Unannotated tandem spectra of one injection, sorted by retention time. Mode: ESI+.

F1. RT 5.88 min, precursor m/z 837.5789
652.5372[100%]; 651.5335[11%]

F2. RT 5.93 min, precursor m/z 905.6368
628.5370[100%]; 888.5670[22%]; 627.5340[20%]

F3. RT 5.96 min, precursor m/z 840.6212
782.5709[100%]; 655.5554[52%]; 699.5235[43%]; 651.5291[39%]; 184.0733[13%]; 654.5504[10%]; 653.5463[8%]; 823.5538[7%]; 698.5273[4%]

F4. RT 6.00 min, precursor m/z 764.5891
623.5021[100%]; 706.5378[27%]; 337.2737[10%]; 579.5256[6%]

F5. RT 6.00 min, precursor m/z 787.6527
729.5902[100%]; 602.5203[88%]; 646.4882[51%]; 603.5325[46%]; 184.0730[37%]; 744.4689[23%]; 601.5239[10%]; 645.4774[4%]

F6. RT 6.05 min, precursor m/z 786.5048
786.5134[100%]; 601.5143[48%]; 184.0730[11%]; 645.5116[5%]; 743.4803[4%]; 743.4482[3%]; 645.4849[3%]; 603.5184[3%]

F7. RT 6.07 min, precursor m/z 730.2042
184.0732[100%]; 185.0774[6%]

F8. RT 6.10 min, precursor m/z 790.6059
732.5530[100%]; 605.5396[35%]; 184.0729[12%]; 604.5380[6%]; 649.5153[4%]; 603.5325[4%]

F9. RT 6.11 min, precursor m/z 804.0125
604.5261[100%]; 618.5483[84%]; 804.0244[76%]; 184.0747[45%]; 604.5507[44%]; 618.5685[37%]; 413.2558[36%]; 783.5615[31%]; 413.2751[20%]; 745.4498[17%]; 413.4079[16%]; 605.6252[16%]; 782.5843[9%]; 298.3555[8%]; 603.5290[8%]; 784.5894[4%]

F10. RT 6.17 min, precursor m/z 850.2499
850.2492[100%]; 355.0694[29%]; 371.1027[22%]; 445.1185[16%]; 429.0875[12%]; 815.2194[12%]; 665.5490[9%]; 281.0512[7%]; 341.0175[7%]; 503.1043[4%]; 266.9986[3%]; 519.1487[3%]; 297.0824[2%]; 577.1215[2%]; 223.0663[2%]; 792.5509[2%]; 732.5469[2%]; 623.4910[1%]; 221.0837[1%]; 207.0335[1%]

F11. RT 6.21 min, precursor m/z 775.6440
717.5891[100%]; 184.0717[21%]; 590.5535[19%]; 775.6347[18%]

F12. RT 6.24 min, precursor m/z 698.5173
698.5093[100%]; 311.2583[25%]; 388.2634[12%]; 557.4838[8%]; 309.2425[6%]; 557.5071[6%]; 681.4536[3%]; 337.2780[3%]; 390.2785[3%]; 434.2630[3%]; 219.2071[1%]

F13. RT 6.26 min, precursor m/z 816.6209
758.5692[100%]; 816.6182[29%]; 184.0723[11%]; 631.5575[6%]

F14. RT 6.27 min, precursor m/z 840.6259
699.5338[100%]; 782.5690[40%]; 655.5630[5%]; 184.0725[4%]

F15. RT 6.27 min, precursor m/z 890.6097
832.5813[100%]; 613.5546[46%]; 873.5889[18%]; 630.5493[9%]; 705.5775[9%]; 184.0718[7%]

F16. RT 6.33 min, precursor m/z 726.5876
708.5753[100%]; 726.5814[62%]; 546.5251[42%]; 262.2529[28%]; 528.5132[12%]; 564.5332[8%]

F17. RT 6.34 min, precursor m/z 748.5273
748.5363[100%]; 361.2742[20%]; 388.2604[14%]; 607.5081[10%]; 184.0725[6%]; 484.2809[2%]; 185.0769[1%]; 563.5405[1%]; 730.5172[1%]; 579.5345[1%]; 269.2267[1%]

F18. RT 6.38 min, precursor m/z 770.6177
581.5415[100%]; 580.5364[23%]; 579.5331[18%]; 753.5544[12%]

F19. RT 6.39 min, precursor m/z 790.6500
605.5486[100%]; 649.5178[28%]

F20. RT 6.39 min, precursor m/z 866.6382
808.5842[100%]; 681.5811[50%]; 184.0723[9%]

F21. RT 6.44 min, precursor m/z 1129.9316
1129.9402[100%]; 605.5492[23%]; 790.5576[23%]; 340.3933[19%]; 649.5140[1%]

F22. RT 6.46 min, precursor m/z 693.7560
340.3934[100%]; 578.5265[45%]; 184.0722[28%]; 693.7616[14%]; 354.3763[7%]; 185.0761[6%]

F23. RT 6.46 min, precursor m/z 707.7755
340.3938[100%]; 707.7726[16%]; 184.0737[7%]

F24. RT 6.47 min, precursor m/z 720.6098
523.4720[100%]; 313.2719[53%]; 184.0722[50%]; 285.2421[37%]; 541.4857[29%]; 185.0784[11%]; 577.5123[6%]; 703.5347[5%]; 605.5416[4%]

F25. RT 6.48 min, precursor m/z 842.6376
784.5845[100%]; 842.6320[35%]; 184.0732[11%]; 657.5740[9%]

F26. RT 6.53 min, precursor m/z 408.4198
408.4203[100%]; 149.0233[24%]; 391.2910[10%]; 167.0293[5%]; 279.1567[2%]; 366.4171[2%]; 326.3421[1%]

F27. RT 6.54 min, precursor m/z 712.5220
325.2739[100%]; 337.2750[89%]; 694.5220[68%]; 388.2593[57%]; 571.5138[43%]; 376.2612[17%]; 571.4969[14%]; 376.2821[11%]; 339.2833[11%]; 149.1320[5%]; 553.4662[4%]

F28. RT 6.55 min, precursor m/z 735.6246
184.0730[100%]; 185.0757[40%]; 733.2250[10%]; 124.9999[6%]

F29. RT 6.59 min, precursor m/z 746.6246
728.5930[100%]; 549.4852[37%]; 184.0726[27%]; 566.5384[25%]; 313.2719[23%]; 548.5302[21%]; 311.2575[16%]; 567.4950[13%]; 565.5383[9%]; 265.2715[8%]; 264.2676[8%]; 547.5281[7%]; 564.5330[4%]; 727.5855[4%]

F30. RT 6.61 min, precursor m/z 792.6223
734.5677[100%]; 607.5544[52%]; 651.5329[47%]; 184.0728[42%]; 606.5482[12%]; 605.5461[8%]

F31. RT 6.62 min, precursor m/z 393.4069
393.4087[100%]; 149.0223[21%]; 150.0260[18%]; 151.0311[10%]; 376.2538[7%]; 169.0397[6%]; 375.3997[3%]; 81.0740[2%]; 167.0354[2%]; 168.0317[2%]; 95.0887[1%]; 71.0850[1%]; 57.0701[1%]

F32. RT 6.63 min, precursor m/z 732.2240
184.0732[100%]; 590.5207[6%]; 185.0762[5%]; 591.5212[4%]

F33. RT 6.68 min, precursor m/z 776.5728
635.5373[100%]; 386.2765[67%]; 387.2800[33%]; 385.2733[30%]; 391.2799[29%]; 591.5662[27%]; 340.2927[22%]; 390.2754[20%]; 339.2940[19%]; 591.5265[15%]; 392.2800[11%]; 341.2935[8%]; 774.0567[8%]; 509.2894[7%]; 510.2903[5%]

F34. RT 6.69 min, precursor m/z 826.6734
808.6674[100%]; 826.6677[71%]; 628.6008[51%]; 646.6112[47%]; 641.5803[25%]; 264.2672[12%]; 725.5259[6%]; 641.6022[6%]; 808.6208[5%]; 616.6002[5%]; 768.6182[5%]

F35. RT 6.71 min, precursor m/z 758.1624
184.0717[100%]; 755.6062[8%]; 733.6141[6%]; 185.0782[6%]; 124.9988[5%]

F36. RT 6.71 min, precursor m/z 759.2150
184.0722[100%]; 756.5491[20%]; 757.5720[13%]; 734.6225[13%]; 757.5331[10%]; 185.0714[9%]; 756.5935[8%]; 185.0823[5%]; 734.5559[5%]

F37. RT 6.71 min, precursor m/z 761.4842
184.0729[100%]; 185.0752[39%]; 759.1583[17%]; 125.0000[9%]; 184.9624[4%]; 497.3413[4%]

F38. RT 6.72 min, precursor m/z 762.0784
184.0729[100%]; 185.0762[25%]; 124.9998[6%]

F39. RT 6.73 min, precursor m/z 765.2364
184.0720[100%]; 580.5399[52%]; 186.0783[51%]; 185.0784[46%]; 579.5435[23%]; 763.5823[14%]; 624.5244[13%]; 187.0842[12%]; 623.5003[11%]; 125.0003[8%]; 624.5549[8%]; 188.0821[8%]; 760.5834[6%]; 624.4992[5%]; 126.0091[4%]

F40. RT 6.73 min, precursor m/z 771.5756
753.6045[100%]; 760.5834[37%]; 591.5525[29%]; 573.5410[25%]; 184.0725[23%]; 262.2516[8%]; 590.5522[6%]; 263.2567[6%]; 630.5414[6%]; 572.5406[5%]; 561.5398[4%]

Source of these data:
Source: Mus musculus
Strain: C57BL/6
Treatment: high-fat diet
Time: 16 weeks of age
Material: dorsal root ganglia
Data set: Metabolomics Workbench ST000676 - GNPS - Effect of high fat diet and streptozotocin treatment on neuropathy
